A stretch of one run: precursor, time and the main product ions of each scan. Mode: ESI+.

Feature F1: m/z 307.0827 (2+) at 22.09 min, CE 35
strong (>30%): 129.9158 242.7399 269.7098 275.6695 298.6628 355.0536 484.1786
medium (5-30%): 176.1256 178.9798 356.1519 381.0845 409.0724 485.2332 538.1799
weak (<5%): 131.0141 161.9471 260.7210 466.2611

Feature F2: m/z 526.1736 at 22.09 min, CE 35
strong (>30%): 397.1593
medium (5-30%): 256.2666 274.1541 276.9466 285.8485 302.2946 318.0955 336.9683 343.9076 345.1097 351.2021 364.0129 391.9998 398.4767 427.4293 465.4234 479.8665 490.2941

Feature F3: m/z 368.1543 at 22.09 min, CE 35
strong (>30%): 132.0019 350.1700
medium (5-30%): 206.0937 237.0423 279.9819 309.1297 322.1232 326.9816 351.1353
weak (<5%): 177.0909 178.0402 200.0883 217.1432 218.9656 289.2799 303.6968 309.7739 332.2192

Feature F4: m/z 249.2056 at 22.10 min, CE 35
strong (>30%): 114.9556 173.1019
medium (5-30%): 116.9521 174.9434 203.0241 230.9751
weak (<5%): 161.0605 189.0116 191.0763 193.1016 205.1552 221.1000 232.1786

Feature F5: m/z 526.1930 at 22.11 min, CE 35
strong (>30%): 397.0150
medium (5-30%): 272.2726 311.9925 318.1136 344.2361 349.2136 352.0287 363.2214 364.0698 378.7965 380.0766 394.9470 399.9429 421.7714 452.2664 480.2516 503.6740 508.2816

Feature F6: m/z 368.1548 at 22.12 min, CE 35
strong (>30%): 132.0060 206.0996
medium (5-30%): 160.0927 287.2408 308.9963 320.2829 327.2238 332.2704 333.2394 344.4271 349.9569 350.9707 359.0313
weak (<5%): 185.1458 218.1223 279.1331 306.8773 315.1436

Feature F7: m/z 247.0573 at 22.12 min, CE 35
strong (>30%): 229.1770
medium (5-30%): 159.0979 173.0293 175.0795 201.0320 230.1073 231.9961
weak (<5%): 99.0121 100.0559 124.0721 130.0928 134.0420 148.0342 163.1345 176.1336 191.1873 206.2373 214.1659

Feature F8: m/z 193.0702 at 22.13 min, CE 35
strong (>30%): 146.9702 156.9392
medium (5-30%): 129.0187 164.8726 174.9848 176.1001
weak (<5%): 116.9642 139.0173

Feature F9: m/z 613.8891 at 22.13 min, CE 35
strong (>30%): 355.1102 484.1378
medium (5-30%): 356.1929 485.1774 595.2071 596.2364
weak (<5%): 409.1998 466.2291 538.1735

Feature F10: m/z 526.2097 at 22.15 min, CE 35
strong (>30%): 397.1005
medium (5-30%): 182.0082 298.2599 319.0430 332.0751 345.1990 352.1614 364.1000 392.3825 508.1932
weak (<5%): 335.9951 479.8539

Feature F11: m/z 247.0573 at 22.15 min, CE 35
strong (>30%): 228.9143
medium (5-30%): 134.0235 158.9957 161.0062 168.9528 177.0676 187.0803 200.0816 201.0399 202.1638 203.0958 205.1295 206.0065 211.0766 219.0822 229.8511 230.9460 237.7887

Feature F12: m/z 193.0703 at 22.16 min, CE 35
strong (>30%): 146.8434 156.9425
medium (5-30%): 128.9338 174.8928 176.0700
weak (<5%): 137.1254 139.0122

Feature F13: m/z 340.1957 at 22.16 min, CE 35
strong (>30%): 132.0601 235.8264
medium (5-30%): 129.9303 162.9025 177.9470 207.9759 208.8741 277.9399 294.1782 295.6864 312.1341 316.8981 321.9791 323.0209 331.0626
weak (<5%): 160.9863 285.1999 310.2352

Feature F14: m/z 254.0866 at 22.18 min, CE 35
strong (>30%): 219.0422 236.8612
medium (5-30%): 151.1068 210.0187 236.0320
weak (<5%): 149.9091 176.0780 208.0593

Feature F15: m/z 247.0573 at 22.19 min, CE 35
strong (>30%): 229.0109
medium (5-30%): 117.9737 147.0093 159.1252 172.9442 200.9641 203.1013 230.1338 232.1896
weak (<5%): 111.0226 117.0106 128.9686 130.1248 151.0314 169.0770 186.2030 211.0240 215.0770

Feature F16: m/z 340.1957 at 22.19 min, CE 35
strong (>30%): 132.0841 235.8741
medium (5-30%): 130.1201 163.0058 211.0499 294.0692 297.2882 317.0911 322.1815 322.9693
weak (<5%): 127.1643 175.0428 252.0403 268.3006 279.0995 279.9525 304.2985 305.0021

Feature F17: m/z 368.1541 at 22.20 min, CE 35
strong (>30%): 132.0948
medium (5-30%): 206.0884 221.0646 236.9662 287.1568 309.1076 323.0714 333.0029 350.2448 351.2220
weak (<5%): 160.1770 239.0620 284.1539 307.2288 322.2185 327.3613 344.7333 345.9189

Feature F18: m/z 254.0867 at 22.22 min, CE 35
strong (>30%): 218.8148
medium (5-30%): 151.1543 210.1381
weak (<5%): 150.0298 206.1050 208.0244

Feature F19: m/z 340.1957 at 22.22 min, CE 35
strong (>30%): 132.0788 235.9216
medium (5-30%): 129.9955 144.9370 162.9775 174.9774 213.1299 234.1586 252.0699 294.2601 299.0862 304.6810 312.1814 317.1516 322.1281 322.9044
weak (<5%): 211.1543 216.2199

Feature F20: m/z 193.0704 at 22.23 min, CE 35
strong (>30%): 146.9130 156.8613
medium (5-30%): 128.9842 165.0150 175.0627 176.0343
weak (<5%): 86.9760 151.0640

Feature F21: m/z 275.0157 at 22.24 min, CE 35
strong (>30%): 257.1820
medium (5-30%): 86.9277 131.0140 146.0796 173.0596 175.2278 199.1384 203.0466 207.2509 208.9246 215.0204 218.1848 219.2010 229.1692 231.2235 239.0263 246.9838 257.8953

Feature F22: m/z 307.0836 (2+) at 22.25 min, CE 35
strong (>30%): 129.9126 269.6086 275.6407 298.5511 355.1025 484.1573
medium (5-30%): 242.5495 243.1869 381.0501 409.1415 538.2277
weak (<5%): 175.9613 179.0212 260.5136 261.1278 289.2025 299.2531 356.2413

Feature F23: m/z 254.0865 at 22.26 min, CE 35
strong (>30%): 218.7980
medium (5-30%): 210.1886
weak (<5%): 150.0769 151.0600 179.0234 194.1229

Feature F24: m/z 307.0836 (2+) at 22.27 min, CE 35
strong (>30%): 130.0286 269.5867 275.6095 298.5762 355.0955 484.0984
medium (5-30%): 242.5721 260.8602 380.9956 409.0420 538.1237
weak (<5%): 176.0934 179.0291 243.1730 289.1573 466.2376 485.0119

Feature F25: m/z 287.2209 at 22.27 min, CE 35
strong (>30%): 225.0121 269.0038 270.2473
medium (5-30%): 111.0487 124.9984 148.8252 174.9491 187.0604 189.0184 222.8563 229.2575 240.9482 242.1637 244.1652 255.1628 271.1590 273.2238 278.1849

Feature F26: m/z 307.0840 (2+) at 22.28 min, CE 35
strong (>30%): 129.9211 242.6251 269.6125 275.6304 298.5405 355.0773 484.1453
medium (5-30%): 260.8181 380.9087 409.1908 538.1989
weak (<5%): 176.0101 179.0029 231.1014 289.2569 299.1777 466.1330 485.3095

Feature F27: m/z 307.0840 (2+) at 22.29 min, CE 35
strong (>30%): 129.9107 269.5600 275.6032 298.5204 355.1058 484.1385
medium (5-30%): 242.5515 260.8828 299.1878 381.1893 409.2514 538.1722
weak (<5%): 176.0671 231.0765 243.1857 289.1471 356.2157 466.4029

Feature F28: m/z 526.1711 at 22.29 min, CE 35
strong (>30%): 165.0806 351.1012 381.9448 397.0385 414.3245 428.1207 464.3199 508.0547
medium (5-30%): 198.2447 299.9366 318.2916 336.1971 364.2941 377.0248 463.0078 465.4420 466.8843

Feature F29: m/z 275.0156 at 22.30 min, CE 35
strong (>30%): 229.0648 257.1238
medium (5-30%): 130.0725 131.9919 145.9726 163.0081 171.1787 172.8535 185.0062 191.0612 197.0970 201.2195 208.9651 231.1207 247.0740 254.8795 255.9626 260.7921

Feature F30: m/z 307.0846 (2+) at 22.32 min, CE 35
strong (>30%): 130.0603 242.6602 269.6562 275.6172 298.5729 355.1431 484.1139
medium (5-30%): 260.8905 381.1765 409.1648 538.1775
weak (<5%): 164.1444 176.1145 231.0978 289.0180 299.2183 356.0715 485.1946

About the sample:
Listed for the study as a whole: Petroselinum crispum, blank sample
MS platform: LTQ-FT (Thermo Fisher Scientific)
Sample: organism: Petroselinum crispum; tissue: shoot; treatment: greenhouse grown; cultivar: Paramount
Title: LC-MS analysis of parsley
